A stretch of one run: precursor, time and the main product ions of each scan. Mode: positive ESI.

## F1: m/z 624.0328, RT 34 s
MZ:
393.9708, 455.9860, 475.9925, 477.9887, 540.0052, 541.0104, 558.0143, 622.0287, 624.0303
Int.:
39, 28, 33, 68, 162, 25, 50, 1000, 30

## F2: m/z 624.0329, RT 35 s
MZ:
393.9704, 413.9767, 415.9743, 455.9865, 475.9932, 477.9893, 540.0061, 541.0099, 558.0146, 622.0303, 624.0314
Int.:
32, 22, 23, 31, 33, 59, 152, 21, 43, 1000, 21

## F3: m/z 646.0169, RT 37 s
MZ:
238.0461, 338.9172, 352.9080, 422.1194, 444.1359, 459.0903, 476.6878, 483.8886, 484.9399, 508.7107, 512.1548, 534.1903, 595.7094, 622.0329, 635.9501, 643.5713, 644.0084, 646.0207
Int.:
76, 68, 57, 48, 102, 58, 51, 55, 55, 49, 65, 80, 47, 95, 47, 60, 1000, 73

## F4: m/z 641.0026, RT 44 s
MZ:
120.0766, 188.0140, 254.9945, 332.9455, 353.0121, 419.9666, 457.9857, 458.8934, 504.9507, 529.7919, 542.0284, 551.7274, 565.6748, 583.0211, 602.0191, 622.0237, 626.0307, 637.9896
Int.:
549, 670, 461, 527, 527, 461, 494, 615, 539, 450, 461, 450, 439, 571, 1000, 450, 802, 439

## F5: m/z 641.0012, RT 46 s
MZ:
250.0011, 275.2998, 289.9733, 308.9926, 320.9337, 333.0031, 369.8625, 373.8306, 373.9691, 433.9803, 455.9939, 486.8905, 509.8947, 519.9973, 546.7592, 602.0224, 603.0203, 622.0209
Int.:
260, 273, 273, 307, 280, 340, 333, 313, 267, 347, 440, 313, 340, 287, 307, 1000, 380, 260

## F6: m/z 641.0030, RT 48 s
MZ:
136.0595, 206.9653, 225.9698, 247.0337, 278.8483, 280.8459, 327.6685, 342.1785, 369.0293, 371.9636, 456.9941, 460.8226, 539.8300, 540.0122, 556.4639, 602.0317, 621.5128, 635.0463
Int.:
355, 380, 322, 314, 306, 372, 471, 347, 331, 554, 488, 339, 554, 397, 430, 1000, 785, 339

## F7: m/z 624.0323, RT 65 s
MZ:
331.9523, 393.9698, 413.9762, 415.9731, 455.9879, 475.9915, 477.9884, 540.0055, 541.0049, 558.0154, 622.0297, 624.0322
Int.:
21, 31, 21, 21, 28, 36, 49, 144, 22, 43, 1000, 23

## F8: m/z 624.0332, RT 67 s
MZ:
393.9687, 415.9704, 455.9857, 475.9909, 477.9878, 540.0049, 558.0159, 622.0284, 624.0315
Int.:
33, 20, 31, 38, 50, 122, 39, 1000, 28

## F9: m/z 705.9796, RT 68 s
MZ:
310.9409, 331.0016, 333.9591, 336.9443, 371.8517, 455.9901, 460.9928, 531.9649, 535.9474, 582.0114, 602.0208, 603.0294, 622.0297, 627.6495, 644.0054, 685.9913, 687.9965, 705.9828
Int.:
108, 93, 161, 97, 93, 97, 108, 93, 104, 190, 776, 205, 262, 127, 338, 186, 97, 1000

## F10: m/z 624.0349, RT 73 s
MZ:
331.9532, 393.9705, 413.9756, 415.9710, 455.9865, 475.9951, 477.9902, 540.0056, 558.0173, 622.0303, 624.0329
Int.:
21, 38, 21, 25, 34, 29, 48, 149, 54, 1000, 25

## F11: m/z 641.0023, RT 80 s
MZ:
103.9852, 204.9772, 302.9498, 316.9428, 341.8613, 383.9144, 455.5230, 479.3455, 497.7896, 510.4529, 518.0048, 562.0265, 592.0128, 600.0344, 601.0147, 602.0173, 603.0492, 637.9752
Int.:
338, 294, 448, 456, 331, 397, 331, 287, 478, 478, 338, 316, 309, 360, 323, 1000, 427, 316

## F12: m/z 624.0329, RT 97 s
MZ:
393.9707, 455.9869, 475.9934, 477.9884, 540.0046, 558.0169, 622.0299, 624.0345
Int.:
24, 26, 27, 55, 130, 40, 1000, 22

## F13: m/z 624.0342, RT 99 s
MZ:
393.9691, 413.9759, 415.9713, 455.9866, 475.9923, 477.9892, 540.0057, 541.0079, 558.0165, 622.0300, 624.0310
Int.:
35, 25, 21, 30, 34, 49, 138, 23, 47, 1000, 29

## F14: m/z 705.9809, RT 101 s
MZ:
375.2339, 482.3140, 520.0444, 528.8772, 562.0085, 582.0140, 583.0187, 593.8652, 602.0178, 603.0381, 622.0171, 639.9732, 644.0138, 645.0021, 665.9592, 685.9765, 690.0024, 705.9819
Int.:
115, 94, 98, 111, 143, 103, 113, 113, 730, 199, 279, 130, 472, 111, 168, 98, 134, 1000

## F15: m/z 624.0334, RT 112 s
MZ:
331.9527, 393.9698, 415.9728, 455.9867, 475.9926, 477.9896, 540.0060, 541.0084, 558.0155, 622.0298, 624.0309
Int.:
24, 34, 27, 27, 36, 66, 140, 24, 48, 1000, 30

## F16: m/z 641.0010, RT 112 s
MZ:
227.9305, 288.9884, 322.0225, 339.0228, 375.0943, 448.2549, 464.7268, 476.0093, 496.8354, 518.0076, 527.7325, 542.0051, 544.9652, 547.1417, 573.0734, 582.6415, 602.0217, 622.0174
Int.:
340, 264, 236, 493, 236, 271, 250, 257, 438, 479, 271, 444, 312, 257, 285, 250, 1000, 257

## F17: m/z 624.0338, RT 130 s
MZ:
393.9705, 413.9771, 415.9716, 455.9854, 475.9927, 477.9898, 540.0073, 558.0159, 622.0305, 624.0322
Int.:
36, 23, 25, 25, 34, 57, 128, 40, 1000, 29

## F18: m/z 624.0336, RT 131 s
MZ:
393.9702, 413.9743, 455.9864, 475.9910, 477.9891, 540.0051, 558.0159, 622.0293, 624.0342
Int.:
30, 21, 25, 30, 49, 130, 44, 1000, 26

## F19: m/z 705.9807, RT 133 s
MZ:
411.9866, 436.9836, 461.2111, 517.9949, 562.0085, 563.3293, 582.0213, 583.0524, 602.0223, 603.0413, 603.6473, 622.0334, 644.0122, 645.0223, 659.9830, 685.9808, 688.0021, 705.9772
Int.:
101, 124, 112, 108, 119, 117, 128, 180, 454, 148, 108, 171, 288, 247, 101, 211, 160, 1000

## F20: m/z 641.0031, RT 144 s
MZ:
245.9807, 261.1558, 290.0010, 304.9693, 311.0116, 330.2855, 358.9072, 373.8660, 391.9880, 451.3278, 506.7683, 520.4840, 556.0836, 561.5787, 582.0175, 602.0286, 611.1176, 623.0378
Int.:
195, 238, 203, 195, 173, 203, 173, 203, 177, 268, 203, 277, 277, 173, 169, 1000, 173, 177

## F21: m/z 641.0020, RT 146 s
MZ:
136.0641, 269.9671, 301.2032, 315.7784, 342.9553, 369.9627, 416.9745, 428.8390, 438.3495, 457.9901, 458.7955, 464.8858, 477.8002, 509.0916, 582.0174, 602.0275, 603.0302, 620.0054
Int.:
282, 220, 220, 220, 356, 243, 294, 254, 277, 266, 390, 237, 266, 266, 305, 1000, 345, 226

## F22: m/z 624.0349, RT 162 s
MZ:
393.9699, 413.9753, 415.9729, 455.9873, 475.9924, 477.9903, 540.0077, 541.0081, 558.0162, 622.0308, 624.0320
Int.:
37, 26, 23, 32, 42, 49, 140, 21, 50, 1000, 29

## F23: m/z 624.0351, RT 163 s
MZ:
393.9712, 413.9768, 455.9879, 475.9928, 477.9894, 540.0074, 558.0186, 622.0316, 624.0346
Int.:
35, 25, 29, 26, 44, 121, 46, 1000, 22

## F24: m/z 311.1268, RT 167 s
MZ:
114.0891, 130.0635, 152.0395, 156.8880, 170.0477, 175.1306, 188.0576, 198.0435, 198.0938, 199.0495, 204.0155, 206.0679, 216.0540, 217.0573, 221.0369, 234.0641, 239.0690, 253.1773
Int.:
114, 96, 113, 79, 584, 105, 385, 1000, 119, 142, 96, 132, 791, 104, 91, 314, 89, 81

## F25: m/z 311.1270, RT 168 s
MZ:
114.0911, 115.0977, 142.0167, 150.0547, 152.0366, 159.0651, 170.0479, 186.0212, 188.0592, 189.0641, 198.0434, 198.0923, 199.0456, 216.0537, 217.0583, 234.0657, 239.0699, 299.1041
Int.:
217, 91, 71, 112, 260, 88, 523, 98, 293, 78, 1000, 135, 138, 991, 119, 231, 79, 107

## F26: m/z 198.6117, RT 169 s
MZ:
93.0346, 114.0942, 133.0683, 142.0677, 149.0441, 151.0769, 152.0388, 159.0591, 160.0815, 162.0777, 170.0256, 170.0488, 171.0508, 174.0392, 176.9816, 182.0236, 186.0222, 188.0586
Int.:
78, 133, 169, 277, 82, 416, 286, 94, 68, 73, 101, 1000, 74, 71, 68, 67, 292, 313

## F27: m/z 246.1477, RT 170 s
MZ:
96.0796, 114.0906, 120.0774, 133.0647, 136.0730, 142.0696, 150.0240, 151.0745, 152.0371, 152.0771, 160.0811, 170.0484, 175.1197, 177.1005, 188.0584, 189.0622, 199.1132, 206.0719
Int.:
101, 84, 70, 248, 927, 403, 46, 1000, 312, 75, 260, 650, 49, 47, 546, 49, 91, 135

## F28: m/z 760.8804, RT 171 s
MZ:
169.0970, 240.1334, 241.0831, 241.1368, 259.0908, 324.1155, 332.1477, 342.1265, 343.1318, 360.1381, 408.2247, 413.1650, 414.1663, 431.1732, 444.2441, 541.2957, 545.7953, 612.3373
Int.:
260, 619, 412, 200, 296, 311, 237, 1000, 281, 349, 332, 929, 241, 422, 451, 284, 290, 285

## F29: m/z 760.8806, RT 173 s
MZ:
130.0504, 169.0948, 170.1024, 195.0766, 213.0857, 240.1347, 241.1415, 276.1550, 324.1153, 342.1267, 360.1447, 408.2263, 413.1620, 444.2491, 479.2650, 545.7974, 612.3339, 644.0126
Int.:
244, 512, 237, 360, 326, 763, 265, 235, 260, 1000, 246, 463, 917, 419, 237, 312, 500, 379

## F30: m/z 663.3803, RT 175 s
MZ:
131.1190, 185.0516, 200.1416, 202.0811, 212.0697, 230.0767, 230.1128, 231.0746, 299.1725, 343.1629, 428.2730, 439.2680, 456.2947, 457.2975, 483.2959, 484.2897, 654.8673, 663.3749
Int.:
132, 135, 156, 185, 152, 1000, 169, 132, 203, 193, 138, 140, 394, 172, 150, 140, 146, 618

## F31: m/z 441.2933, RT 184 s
MZ:
129.1037, 143.1171, 155.0942, 169.1321, 171.1108, 182.0966, 183.0765, 200.0984, 208.0930, 212.0959, 226.1523, 242.1489, 244.1633, 255.1198, 281.1598, 284.1935, 313.1879, 412.2504
Int.:
308, 409, 274, 233, 394, 221, 267, 221, 272, 221, 320, 339, 1000, 219, 262, 262, 320, 272

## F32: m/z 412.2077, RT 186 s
MZ:
104.1050, 106.0592, 110.0715, 121.0686, 124.9997, 126.0658, 161.0530, 184.0724, 185.0794, 195.0368, 211.0678, 217.8819, 228.9710, 235.1281, 244.0737, 252.0982, 303.1418, 412.2032
Int.:
139, 77, 100, 77, 211, 71, 70, 1000, 70, 74, 76, 80, 81, 84, 70, 100, 72, 176

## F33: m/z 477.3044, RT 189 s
MZ:
127.0860, 147.1124, 155.0812, 187.0713, 199.1804, 218.1475, 227.1743, 228.1778, 256.1283, 284.1233, 285.1255, 300.1538, 307.6790, 331.2326, 369.2119, 397.2069, 440.2455, 468.2419
Int.:
94, 123, 369, 87, 1000, 86, 346, 128, 228, 649, 154, 83, 101, 169, 151, 270, 101, 130

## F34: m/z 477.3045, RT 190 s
MZ:
127.0846, 147.1123, 155.0813, 199.1799, 218.1499, 227.1745, 228.1774, 243.1327, 256.1298, 257.1340, 284.1232, 285.1259, 300.1538, 307.6733, 331.2328, 369.2139, 397.2084, 398.2059
Int.:
183, 175, 613, 975, 291, 693, 104, 125, 208, 164, 1000, 163, 144, 158, 122, 167, 321, 129

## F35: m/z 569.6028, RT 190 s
MZ:
110.0723, 120.0801, 129.1000, 136.0758, 166.0585, 174.0882, 235.1173, 237.1215, 238.1334, 265.1126, 346.6837, 364.1767, 384.1949, 397.6796, 401.1920, 446.2140, 461.2194, 519.7299
Int.:
423, 421, 325, 325, 291, 304, 307, 1000, 188, 246, 217, 196, 182, 220, 230, 182, 230, 177

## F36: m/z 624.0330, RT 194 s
MZ:
393.9684, 415.9711, 455.9850, 475.9920, 477.9883, 540.0051, 541.0085, 558.0160, 622.0289, 624.0348
Int.:
26, 23, 27, 32, 51, 136, 22, 46, 1000, 24

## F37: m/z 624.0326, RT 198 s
MZ:
393.9700, 415.9712, 455.9856, 475.9921, 477.9885, 540.0052, 541.0067, 558.0139, 622.0292, 624.0311
Int.:
31, 22, 25, 29, 53, 117, 23, 57, 1000, 24

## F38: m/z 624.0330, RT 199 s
MZ:
393.9699, 413.9756, 415.9714, 455.9838, 475.9933, 477.9886, 540.0055, 558.0137, 622.0285, 624.0319
Int.:
38, 22, 29, 31, 25, 48, 145, 41, 1000, 27

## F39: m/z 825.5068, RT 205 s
MZ:
129.0997, 155.0820, 183.1506, 199.1844, 227.1772, 256.1284, 284.1245, 340.2529, 369.2089, 389.6921, 397.2084, 422.2788, 486.2534, 487.2560, 577.2888, 599.3353, 601.3388, 825.5125
Int.:
124, 181, 124, 115, 95, 136, 223, 155, 145, 87, 345, 87, 1000, 324, 110, 122, 87, 138

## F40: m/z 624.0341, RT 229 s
MZ:
393.9696, 413.9775, 455.9873, 475.9948, 477.9906, 540.0071, 541.0095, 558.0164, 622.0313, 624.0336
Int.:
38, 24, 35, 34, 58, 139, 21, 43, 1000, 29

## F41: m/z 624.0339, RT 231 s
MZ:
331.9540, 393.9702, 413.9800, 455.9863, 475.9932, 477.9890, 540.0058, 541.0073, 558.0187, 622.0303, 624.0344
Int.:
20, 28, 21, 26, 30, 52, 143, 23, 47, 1000, 23

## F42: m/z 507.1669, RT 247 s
MZ:
121.0970, 124.0814, 124.9621, 133.0651, 161.0100, 174.8879, 189.0212, 207.0303, 225.0424, 226.0444, 242.7323, 243.0534, 244.0576, 339.0870, 357.0961, 375.1076, 376.1165, 393.2039
Int.:
129, 108, 102, 380, 101, 117, 854, 704, 1000, 131, 105, 800, 171, 101, 270, 428, 158, 101

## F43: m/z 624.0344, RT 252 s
MZ:
331.9550, 351.9633, 393.9704, 413.9779, 415.9738, 455.9878, 475.9953, 477.9895, 540.0069, 558.0176, 622.0309, 624.0361
Int.:
28, 21, 31, 28, 21, 34, 27, 64, 138, 59, 1000, 29

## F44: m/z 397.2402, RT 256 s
MZ:
115.9606, 123.0763, 147.1164, 154.9868, 162.9200, 177.1458, 198.9532, 205.0742, 239.1094, 251.1263, 267.9510, 268.9903, 291.0696, 295.9658, 299.2032, 313.1703, 334.3597, 337.9904
Int.:
1000, 550, 504, 550, 514, 605, 514, 523, 569, 514, 587, 523, 486, 542, 624, 661, 486, 624

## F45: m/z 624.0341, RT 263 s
MZ:
331.9536, 393.9709, 455.9873, 475.9926, 477.9886, 540.0042, 558.0148, 622.0296, 624.0360
Int.:
20, 32, 32, 28, 46, 139, 48, 1000, 27

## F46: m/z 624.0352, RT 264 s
MZ:
331.9546, 393.9695, 413.9756, 455.9864, 475.9922, 477.9887, 540.0075, 541.0113, 558.0182, 622.0314
Int.:
21, 33, 24, 34, 35, 54, 151, 23, 54, 1000

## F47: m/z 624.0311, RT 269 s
MZ:
393.9698, 413.9760, 415.9710, 455.9872, 475.9908, 477.9879, 540.0057, 558.0158, 622.0289, 624.0345
Int.:
32, 25, 23, 27, 39, 65, 124, 48, 1000, 39

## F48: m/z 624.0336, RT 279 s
MZ:
393.9721, 413.9758, 415.9701, 455.9875, 475.9926, 477.9886, 540.0047, 558.0159, 622.0304, 624.0345
Int.:
41, 23, 22, 30, 47, 50, 143, 44, 1000, 27

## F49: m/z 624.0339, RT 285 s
MZ:
393.9694, 413.9758, 415.9706, 455.9864, 475.9920, 477.9878, 540.0062, 541.0087, 558.0164, 622.0301, 624.0323
Int.:
36, 25, 27, 33, 35, 53, 115, 31, 41, 1000, 33

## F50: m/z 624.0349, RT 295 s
MZ:
393.9688, 413.9769, 415.9717, 455.9865, 475.9940, 477.9903, 540.0064, 541.0087, 558.0167, 622.0306, 624.0344
Int.:
42, 27, 22, 30, 40, 56, 143, 20, 48, 1000, 31

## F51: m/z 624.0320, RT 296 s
MZ:
331.9519, 393.9703, 413.9753, 415.9713, 455.9872, 475.9922, 477.9895, 540.0046, 558.0160, 622.0291, 624.0324
Int.:
21, 43, 27, 23, 29, 40, 52, 161, 64, 1000, 24

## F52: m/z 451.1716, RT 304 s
MZ:
131.0844, 134.0705, 151.0143, 175.0121, 179.0739, 194.9835, 220.9331, 225.0401, 227.0484, 229.1157, 260.9952, 277.1358, 337.0229, 338.0301, 359.2524, 366.1937, 393.0855, 451.1664
Int.:
97, 232, 135, 144, 105, 105, 95, 120, 161, 102, 127, 95, 1000, 159, 112, 97, 447, 403

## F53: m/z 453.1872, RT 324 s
MZ:
110.0810, 137.0221, 151.1163, 157.0224, 181.0554, 198.0082, 209.0806, 225.0420, 231.9228, 232.9271, 248.0072, 311.8682, 339.7780, 362.3877, 379.0282, 386.9814, 423.1045, 453.1892
Int.:
109, 69, 73, 79, 69, 73, 68, 115, 78, 68, 73, 88, 85, 72, 112, 124, 79, 1000

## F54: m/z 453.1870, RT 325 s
MZ:
107.0885, 126.0501, 133.0646, 135.0813, 136.0731, 145.0522, 151.0330, 169.0517, 203.0258, 232.9633, 255.1025, 271.1189, 314.8769, 336.0972, 360.6542, 367.1919, 369.0247, 453.1872
Int.:
60, 52, 136, 49, 47, 49, 47, 49, 69, 62, 45, 66, 59, 47, 49, 45, 48, 1000

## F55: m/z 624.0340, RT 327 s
MZ:
393.9696, 413.9779, 415.9728, 455.9862, 475.9940, 477.9892, 540.0065, 558.0162, 622.0300, 624.0327
Int.:
36, 22, 23, 29, 29, 63, 144, 52, 1000, 26

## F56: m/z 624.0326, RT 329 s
MZ:
331.9520, 393.9688, 413.9767, 415.9727, 455.9856, 475.9938, 477.9891, 540.0059, 541.0071, 558.0160, 622.0291, 624.0342
Int.:
24, 46, 26, 29, 34, 37, 53, 141, 25, 47, 1000, 32

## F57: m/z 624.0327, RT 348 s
MZ:
331.9523, 393.9683, 413.9768, 415.9733, 455.9853, 475.9917, 477.9882, 540.0053, 541.0057, 558.0156, 622.0287, 624.0338
Int.:
22, 40, 27, 25, 29, 26, 60, 146, 27, 49, 1000, 23

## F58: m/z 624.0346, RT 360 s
MZ:
393.9693, 413.9772, 415.9699, 455.9868, 475.9939, 477.9886, 540.0052, 541.0079, 558.0146, 622.0300, 624.0309
Int.:
39, 30, 21, 36, 44, 73, 142, 29, 49, 1000, 37

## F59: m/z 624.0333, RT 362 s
MZ:
331.9519, 393.9684, 413.9747, 415.9721, 455.9846, 475.9930, 477.9895, 540.0056, 558.0171, 622.0290, 624.0324
Int.:
23, 32, 28, 22, 42, 29, 48, 122, 56, 1000, 24

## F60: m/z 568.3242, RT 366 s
MZ:
184.0725, 185.0747, 209.9850, 220.9377, 222.0919, 226.0866, 236.9229, 238.0822, 256.0934, 299.1131, 300.1242, 305.0279, 331.1098, 366.1288, 370.8430, 379.9778, 438.9073, 448.7306
Int.:
1000, 105, 111, 117, 186, 132, 122, 136, 146, 182, 103, 113, 132, 105, 105, 103, 120, 113

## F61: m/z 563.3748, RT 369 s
MZ:
147.1209, 175.1249, 182.0367, 184.0723, 220.7791, 281.1856, 291.0079, 296.9829, 327.1957, 337.1086, 378.9194, 381.0686, 407.0204, 429.1473, 445.8179, 460.1042, 470.9938, 563.3743
Int.:
59, 52, 79, 54, 59, 58, 58, 65, 57, 58, 54, 54, 52, 54, 79, 54, 52, 1000

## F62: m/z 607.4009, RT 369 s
MZ:
205.0710, 233.0302, 259.0401, 314.8554, 316.9813, 318.8798, 367.9627, 368.8069, 384.0542, 388.4074, 419.4971, 427.1213, 437.0454, 441.5337, 469.6774, 480.7664, 505.7955, 607.3991
Int.:
44, 61, 45, 43, 58, 44, 45, 46, 51, 46, 47, 42, 45, 46, 45, 43, 43, 1000

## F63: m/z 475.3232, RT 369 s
MZ:
123.9962, 154.9369, 162.9299, 195.0025, 218.1434, 238.2112, 283.0642, 307.8393, 311.1935, 330.9688, 360.8866, 380.0902, 426.1470, 431.2141, 432.2219, 454.9406, 471.6506, 475.3225
Int.:
82, 85, 83, 90, 76, 76, 85, 76, 83, 87, 76, 88, 79, 201, 175, 99, 80, 1000

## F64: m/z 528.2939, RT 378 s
MZ:
155.1068, 157.0848, 168.1736, 180.1380, 185.1157, 197.0438, 198.1518, 214.1470, 216.0625, 229.1431, 230.1442, 245.1448, 257.0680, 278.1125, 289.0441, 334.1416, 352.1495, 476.2832
Int.:
317, 236, 213, 181, 176, 110, 131, 131, 105, 1000, 119, 148, 113, 114, 103, 180, 418, 121

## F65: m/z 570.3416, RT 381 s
MZ:
104.1078, 125.0005, 184.0740, 185.0758, 210.0912, 222.0860, 226.0842, 238.0833, 239.0946, 256.0939, 299.1111, 312.1199, 313.1198, 331.1024, 340.1485, 368.1874, 412.2086, 413.2064
Int.:
171, 51, 1000, 51, 40, 78, 49, 32, 72, 115, 84, 118, 56, 63, 40, 48, 72, 35

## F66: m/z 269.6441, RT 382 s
MZ:
98.9757, 113.0092, 114.0355, 116.9785, 118.9260, 135.1023, 144.9377, 151.1436, 158.1922, 159.1944, 166.0649, 181.9622, 188.9234, 189.1180, 212.0875, 225.0378, 234.8940, 265.0622
Int.:
219, 223, 215, 215, 247, 206, 292, 202, 1000, 287, 211, 211, 219, 211, 231, 271, 211, 206

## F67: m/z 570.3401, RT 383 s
MZ:
98.9854, 104.1076, 125.0059, 167.0714, 184.0735, 185.0766, 188.9731, 210.0920, 238.0905, 256.0939, 302.8910, 312.1190, 340.1481, 368.1810, 412.2074, 422.2645, 455.1919, 487.7350
Int.:
112, 193, 97, 130, 1000, 312, 102, 130, 97, 126, 123, 288, 131, 130, 128, 98, 117, 109

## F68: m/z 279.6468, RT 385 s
MZ:
98.9847, 104.1078, 110.9759, 112.9927, 118.9192, 124.9986, 130.0283, 136.9344, 154.9428, 158.0340, 163.1129, 172.9516, 180.9606, 181.0215, 184.0723, 219.1824, 239.0943, 240.0986
Int.:
211, 320, 165, 167, 188, 733, 180, 312, 165, 215, 172, 161, 143, 172, 1000, 153, 157, 349

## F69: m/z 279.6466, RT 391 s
MZ:
104.1075, 112.9913, 118.9212, 125.0010, 131.0022, 136.9318, 139.0303, 150.0375, 154.9415, 162.9474, 166.0625, 172.9511, 180.9573, 184.0739, 192.9574, 198.9680, 210.9685, 216.9788
Int.:
440, 346, 165, 266, 112, 319, 75, 80, 226, 454, 112, 80, 289, 1000, 196, 189, 79, 90

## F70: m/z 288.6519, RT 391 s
MZ:
104.1067, 118.9212, 125.0000, 130.9995, 136.9320, 142.9990, 146.9927, 166.0652, 167.0117, 181.0247, 184.0733, 196.9283, 199.0040, 231.9301, 237.9928, 240.1001, 256.0219, 272.9916
Int.:
214, 302, 592, 207, 533, 228, 252, 275, 250, 271, 1000, 292, 231, 197, 431, 334, 609, 461

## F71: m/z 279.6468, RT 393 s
MZ:
104.1074, 112.9905, 118.9209, 125.0003, 131.0013, 136.9311, 154.9412, 162.9469, 169.0469, 172.9524, 180.9558, 184.0733, 192.9583, 198.9672, 210.9693, 228.9785, 240.0978, 254.9976
Int.:
518, 216, 203, 282, 70, 415, 135, 318, 111, 73, 372, 1000, 92, 145, 89, 95, 143, 82

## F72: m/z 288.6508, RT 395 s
MZ:
104.1073, 112.9932, 118.9225, 124.9990, 136.9318, 143.0019, 144.9589, 154.9377, 163.9528, 172.9508, 184.0733, 196.9287, 198.9649, 210.9657, 228.9762, 236.9835, 240.0990, 256.0112
Int.:
303, 196, 170, 343, 351, 125, 125, 217, 137, 163, 1000, 113, 102, 158, 167, 112, 263, 160

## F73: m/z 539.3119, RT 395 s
MZ:
104.1082, 146.9808, 162.9427, 177.0035, 181.0394, 184.0729, 240.0952, 246.0506, 313.2763, 314.0264, 337.2713, 479.1947, 483.2453, 484.2491, 497.2039, 502.3252, 507.2473, 539.3130
Int.:
539, 110, 82, 58, 60, 326, 98, 65, 61, 57, 125, 99, 1000, 195, 110, 64, 58, 74

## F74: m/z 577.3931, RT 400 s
MZ:
149.1001, 184.0722, 198.9645, 240.0295, 240.1022, 295.1909, 313.2076, 313.2744, 314.2788, 315.2855, 364.1234, 396.9268, 407.4192, 443.1758, 449.1933, 463.4971, 467.2037, 577.3912
Int.:
40, 37, 40, 35, 92, 40, 53, 70, 35, 40, 34, 39, 34, 35, 51, 34, 35, 1000

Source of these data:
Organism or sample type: Homo sapiens
Acquired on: maXis
Sample: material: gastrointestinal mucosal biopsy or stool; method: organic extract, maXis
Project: Human dataset
Keywords: Human, Gastrointestinal tract
MassIVE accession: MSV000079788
